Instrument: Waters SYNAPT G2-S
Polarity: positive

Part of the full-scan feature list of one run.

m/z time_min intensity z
764.500 1.93 9.4e2 -
143.013 1.93 9.1e2 -
284.321 2.03 9.3e2 -
761.184 2.05 1.2e3 -
980.231 2.05 9.4e2 -
415.194 2.10 2.8e3 1
473.244 2.10 2.6e3 1
119.083 2.10 1.1e3 -
874.223 2.15 1.2e3 -
948.247 2.15 9.8e2 1
536.141 2.16 1.5e3 -
262.054 2.16 8.6e2 -
687.168 2.16 1.2e3 -
244.255 2.16 9.9e2 1
237.052 2.19 1.1e3 -
909.214 2.21 8.5e2 -
612.155 2.23 1.5e3 -
1055.245 2.25 9.4e2 -
874.224 2.25 9.5e2 -
873.224 2.33 1.3e3 -
265.042 2.38 1.1e3 1
1023.249 2.40 9.2e2 -
981.232 2.41 1.3e3 -
949.238 2.45 9.7e2 -
103.020 2.45 9.0e2 -
686.170 2.49 2.5e3 -
1022.255 2.49 9.1e2 -
948.240 2.49 1.3e3 -
907.213 2.49 1.6e3 -
152.115 2.50 1.1e3 1
263.098 2.57 8.5e2 -
130.132 2.58 8.4e2 -
1128.261 2.67 9.4e2 -
1096.270 2.67 9.3e2 -
1056.254 2.67 9.6e2 1
948.240 2.67 9.0e2 -
133.029 2.67 8.8e2 -
1021.256 2.68 9.7e2 -
1055.250 2.70 1.4e3 -
1056.245 2.70 1.6e3 -
1095.269 2.70 9.7e2 1
1057.243 2.72 9.3e2 1
1054.247 2.73 1.5e3 -
161.041 2.73 1.1e3 -
1131.259 2.73 9.4e2 -
1128.260 2.74 1.2e3 -
1129.261 2.79 1.1e3 -
1171.287 2.79 8.9e2 -
1130.262 2.83 1.2e3 -
833.201 2.84 1.8e3 -
983.231 2.84 8.8e2 -
1055.239 2.85 1.2e3 1
237.053 2.85 1.1e3 -
835.198 2.90 1.1e3 1
873.225 2.96 8.6e2 -
334.326 3.04 8.4e2 -
612.159 3.06 1.1e3 -
129.034 3.07 1.0e3 -
1096.272 3.07 8.5e2 -
1130.260 3.10 9.9e2 -
983.230 3.11 8.9e2 -
161.041 3.13 1.2e3 -
981.231 3.17 1.5e3 -
152.115 3.25 1.1e3 -
612.155 3.26 1.6e3 -
1022.254 3.26 1.2e3 1
981.232 3.27 1.2e3 -
141.034 3.28 1.6e3 -
685.172 3.28 3.0e3 -
251.027 3.32 4.9e3 1
907.226 3.32 9.3e2 -
947.240 3.33 1.3e3 -
237.052 3.33 1.2e3 -
514.512 3.34 1.8e3 -
873.224 3.34 1.5e3 -
874.225 3.34 1.4e3 1
949.240 3.36 1.4e3 1
265.042 3.36 1.1e3 -
1021.255 3.36 1.1e3 -
1095.272 3.36 9.3e2 1
236.056 3.37 2.7e3 -
1096.273 3.38 8.9e2 -
948.241 3.39 1.3e3 -
982.221 3.39 1.0e3 -
875.227 3.39 9.4e2 -
1057.241 3.44 9.1e2 -
873.224 3.49 1.1e3 -
761.184 3.49 1.1e3 -
1056.254 3.49 1.0e3 -
1022.264 3.50 9.5e2 -
874.232 3.52 1.1e3 -
982.229 3.61 1.8e3 1
458.453 3.61 1.6e3 -
1055.249 3.61 1.2e3 -
305.293 3.63 1.2e3 -
833.201 3.74 2.3e3 -
834.200 3.74 2.1e3 -
908.214 3.76 1.8e3 -
1055.249 3.76 1.3e3 -
337.086 3.76 9.5e2 -
981.232 3.77 1.8e3 -
537.143 3.77 9.3e2 -
163.040 3.77 8.9e2 -
908.226 3.78 8.5e2 -
760.184 3.78 2.7e3 -
71.050 3.82 8.4e2 -
982.230 3.83 1.6e3 -
980.237 3.84 1.8e3 -
909.214 3.84 1.1e3 1
250.070 3.84 8.8e2 -
686.170 3.84 2.6e3 1
119.014 3.84 1.0e3 -
263.098 3.84 8.4e2 -
1128.261 3.84 9.3e2 -
906.216 3.85 2.2e3 -
907.217 3.85 2.1e3 -
980.230 3.85 1.6e3 -
761.185 3.85 1.4e3 1
1056.244 3.85 1.3e3 1
610.157 3.85 3.4e3 -
536.142 3.85 1.8e3 -
1129.261 3.85 1.1e3 1
983.232 3.85 1.0e3 -
759.186 3.85 3.1e3 -
684.171 3.93 4.7e3 -
191.069 3.94 1.2e3 -
93.000 4.06 9.9e2 -
334.326 4.06 9.4e2 -
1056.254 4.07 9.6e2 -
907.221 4.07 1.5e3 -
874.227 4.07 9.7e2 -
949.241 4.09 9.9e2 1
1022.260 4.09 8.4e2 -
873.224 4.09 1.4e3 -
835.206 4.13 9.1e2 -
1054.244 4.21 1.2e3 -
687.173 4.21 9.0e2 -
947.241 4.22 1.3e3 -
486.482 4.22 1.2e3 -
1055.247 4.23 1.1e3 1
947.233 4.24 1.1e3 -
284.321 4.28 9.0e2 -
214.247 4.28 8.8e2 -
909.213 4.28 9.7e2 1
458.454 4.29 1.2e3 -
1023.255 4.29 8.8e2 -
834.200 4.30 1.7e3 -
761.185 4.30 1.2e3 -
1097.273 4.30 8.6e2 -
611.157 4.30 1.9e3 -
1055.247 4.35 1.2e3 -
949.237 4.37 8.4e2 -
93.000 4.46 9.9e2 -
115.019 4.46 1.2e3 -
949.240 4.46 1.0e3 -
1022.254 4.47 9.6e2 -
237.053 4.51 1.3e3 -
1129.258 4.52 8.8e2 -
687.175 4.61 8.5e2 -
908.222 4.64 8.5e2 -
1128.257 4.66 8.6e2 -
612.155 4.67 1.2e3 1
761.185 4.67 1.2e3 -
835.198 4.68 1.4e3 -
980.231 4.73 1.6e3 -
834.199 4.73 1.8e3 -
1021.255 4.73 9.4e2 -
874.224 4.74 9.9e2 -
947.239 4.77 1.2e3 -
687.170 4.78 9.8e2 -
875.225 4.78 8.8e2 -
834.200 4.85 1.7e3 -
761.189 4.89 1.3e3 -
1023.253 4.89 9.4e2 1
152.115 4.91 1.0e3 -
1056.245 4.91 9.6e2 -
305.293 4.94 1.2e3 -
1054.247 4.94 1.2e3 -
909.216 4.94 9.1e2 -
980.230 4.95 1.4e3 -
874.226 4.95 1.0e3 1
447.113 4.95 8.4e2 -
237.053 4.95 1.0e3 -
834.208 4.95 9.8e2 1
761.180 4.95 9.5e2 -
832.200 4.95 2.6e3 -
981.231 4.95 1.5e3 -
835.199 4.96 9.1e2 -
761.184 4.97 1.1e3 1
113.004 4.98 9.3e2 -
152.115 5.00 9.6e2 -
949.238 5.08 1.1e3 -
237.052 5.08 9.9e2 -
874.228 5.10 1.1e3 -
612.155 5.12 1.2e3 -
906.216 5.12 1.8e3 -
908.221 5.13 9.9e2 -
1022.253 5.13 9.8e2 -
982.234 5.14 1.2e3 -
948.239 5.14 1.2e3 -
93.000 5.15 1.0e3 -
875.223 5.15 9.4e2 -
834.200 5.16 1.6e3 -
161.041 5.16 1.0e3 -
687.170 5.18 9.6e2 -
982.225 5.20 1.5e3 -
907.215 5.32 1.4e3 -
612.154 5.36 9.5e2 -
685.173 5.37 1.8e3 -
611.160 5.50 9.3e2 -
760.187 5.51 1.8e3 -
873.225 5.53 1.1e3 -
1054.244 5.53 9.3e2 -
948.239 5.65 1.1e3 -
981.238 5.68 8.5e2 1
948.240 5.74 9.2e2 -
161.044 5.76 9.5e2 -
947.233 5.77 8.9e2 -
980.231 5.82 1.1e3 -
1055.244 5.83 9.4e2 -
835.200 5.84 9.2e2 1
874.224 5.87 8.7e2 -
873.223 5.93 8.4e2 -
980.230 5.97 9.0e2 -
611.157 6.03 1.1e3 -
237.052 6.03 8.7e2 -
612.155 6.03 1.0e3 -
908.219 6.04 1.0e3 -
1021.264 6.07 9.3e2 -
907.216 6.09 1.2e3 -
361.353 6.12 1.3e3 1
906.208 6.23 1.1e3 -
982.235 6.26 8.7e2 1
949.244 6.27 9.3e2 -
980.233 6.28 9.6e2 -
361.355 6.28 8.8e2 -
685.173 6.30 2.0e3 -
760.185 6.30 1.8e3 -
687.171 6.30 8.5e2 -
760.175 6.30 8.4e2 -
686.169 6.45 1.4e3 -
337.084 6.46 8.7e2 -
833.195 6.46 1.1e3 -
514.513 6.47 1.2e3 -
834.193 6.51 8.4e2 -
761.185 6.54 8.7e2 1
832.201 6.54 1.9e3 -
908.216 6.54 9.5e2 -
237.052 6.58 8.4e2 -
686.173 6.69 1.0e3 -
263.098 6.71 1.0e3 -
612.154 6.76 8.4e2 -
760.191 6.86 8.4e2 -
113.004 6.88 9.5e2 -
758.186 6.94 2.4e3 -
685.172 6.98 1.3e3 -
908.216 6.99 8.5e2 1
133.029 7.02 1.1e3 -
191.068 7.03 2.2e3 -
141.034 7.16 1.5e3 -
265.042 7.16 1.1e3 -
113.004 7.20 9.6e2 -
760.185 7.26 1.2e3 -
337.084 7.35 8.4e2 -
832.205 7.42 1.1e3 -
759.187 7.43 1.4e3 -
236.056 7.45 2.7e3 -
760.185 7.60 1.2e3 -
833.202 7.62 9.8e2 -
834.199 7.68 9.3e2 -
833.205 7.70 9.6e2 1
237.052 7.78 9.5e2 -
262.054 7.78 8.6e2 -
346.167 7.81 2.4e3 -
758.186 7.82 1.7e3 -
297.137 7.86 1.0e3 -
511.067 7.90 8.5e2 -
685.171 8.01 1.1e3 -
686.163 8.01 9.5e2 -
832.202 8.04 1.2e3 -
237.055 8.09 1.1e3 -
759.186 8.13 1.2e3 -
610.157 8.13 9.0e2 -
133.029 8.17 1.2e3 -
906.217 8.21 8.5e2 -
427.061 8.24 9.0e2 -
237.052 8.30 1.1e3 -
832.201 8.36 1.0e3 -
262.054 8.36 9.7e2 -
758.185 8.37 1.6e3 1
263.098 8.37 9.9e2 -
337.090 8.38 9.2e2 -
237.054 8.40 1.1e3 -
279.128 8.54 8.6e2 -
297.138 8.71 1.3e3 -
833.203 8.71 8.7e2 -
237.052 8.73 9.0e2 -
832.202 8.76 1.1e3 -
237.052 8.76 9.3e2 -
262.054 8.77 1.0e3 -
417.050 8.81 1.5e3 -
684.177 8.82 1.0e3 -
458.453 8.88 8.4e2 -
141.034 8.90 2.2e3 -
337.087 8.94 8.8e2 -
251.017 8.94 8.8e2 -
685.175 9.15 8.9e2 -
337.083 9.15 9.5e2 -
758.189 9.16 1.2e3 -
684.171 9.21 1.3e3 -
337.084 9.26 1.2e3 -
685.173 9.37 9.3e2 -
251.018 9.41 1.0e3 -
337.082 9.41 1.0e3 -
684.173 9.45 1.1e3 -
133.030 9.49 1.2e3 -
133.029 9.50 1.2e3 -
337.089 9.51 1.0e3 -
263.097 9.59 1.2e3 -
833.201 9.62 8.7e2 -
684.170 9.73 1.1e3 -
113.106 9.83 8.5e2 -
417.050 9.85 1.5e3 -
684.174 9.85 9.1e2 -
133.029 9.85 1.0e3 -
251.018 9.95 9.4e2 -
281.143 10.05 1.4e3 1
212.089 10.06 1.6e3 -
212.133 10.06 8.4e2 -
297.138 10.06 1.4e3 -
269.108 10.07 9.3e2 -
759.186 10.11 9.4e2 -
259.252 10.12 9.2e2 -
251.026 10.17 2.7e3 -
324.183 10.20 1.6e3 -
832.201 10.28 8.8e2 -
237.052 10.28 1.2e3 -
233.238 10.34 1.2e3 -
319.318 10.36 8.8e2 -
133.029 10.36 9.5e2 -
251.030 10.39 9.1e2 -
298.169 10.39 1.2e3 1
337.084 10.39 1.2e3 -
341.209 10.40 1.2e3 -
354.156 10.40 1.2e3 -
311.036 10.40 1.0e3 -
276.278 10.53 1.5e3 1
251.019 10.56 3.6e3 -
139.999 10.56 1.5e3 -
158.993 10.61 1.3e3 -
445.071 10.61 8.7e2 -
98.974 10.62 5.1e3 -
427.289 10.63 9.7e2 1
113.106 10.63 8.6e2 -
427.060 10.69 2.5e3 -
262.054 10.71 9.9e2 -
149.023 10.78 4.0e3 -
384.249 10.79 9.6e2 -
758.189 10.85 9.1e2 -
71.050 10.86 1.3e3 -
409.049 10.87 9.7e2 -
684.171 11.08 1.3e3 -
251.027 11.12 2.3e3 -
684.175 11.17 9.7e2 -
335.086 11.22 1.2e4 -
758.187 11.22 1.0e3 -
255.129 11.24 1.2e3 -
251.029 11.25 1.4e3 -
349.101 11.25 2.2e3 -
300.230 11.26 1.1e3 -
321.751 11.26 9.9e2 -
336.087 11.30 2.9e3 -
147.044 11.30 8.4e2 -
133.029 11.31 1.2e3 -
758.186 11.31 1.1e3 -
278.711 11.40 8.7e2 -
262.054 11.43 1.2e3 -
341.209 11.47 1.1e3 -
343.271 11.53 9.4e2 -
337.084 11.54 1.2e3 -
367.224 11.54 1.1e3 -
417.050 11.54 1.8e3 -
263.097 11.54 1.0e3 -
261.053 11.54 5.2e3 -
71.050 11.54 9.7e2 -
93.000 11.71 1.3e3 -
136.010 11.72 8.8e2 -
81.070 11.92 9.1e2 -
684.171 11.93 9.9e2 -
684.175 11.99 9.7e2 -
758.187 12.02 8.9e2 -
251.024 12.11 1.0e3 -
427.289 12.16 9.3e2 -
262.054 12.19 9.6e2 -
236.056 12.19 8.9e2 -
367.224 12.20 8.9e2 -
136.009 12.20 9.6e2 -
337.084 12.23 1.4e3 -
684.171 12.23 9.3e2 -
354.156 12.32 1.1e3 -
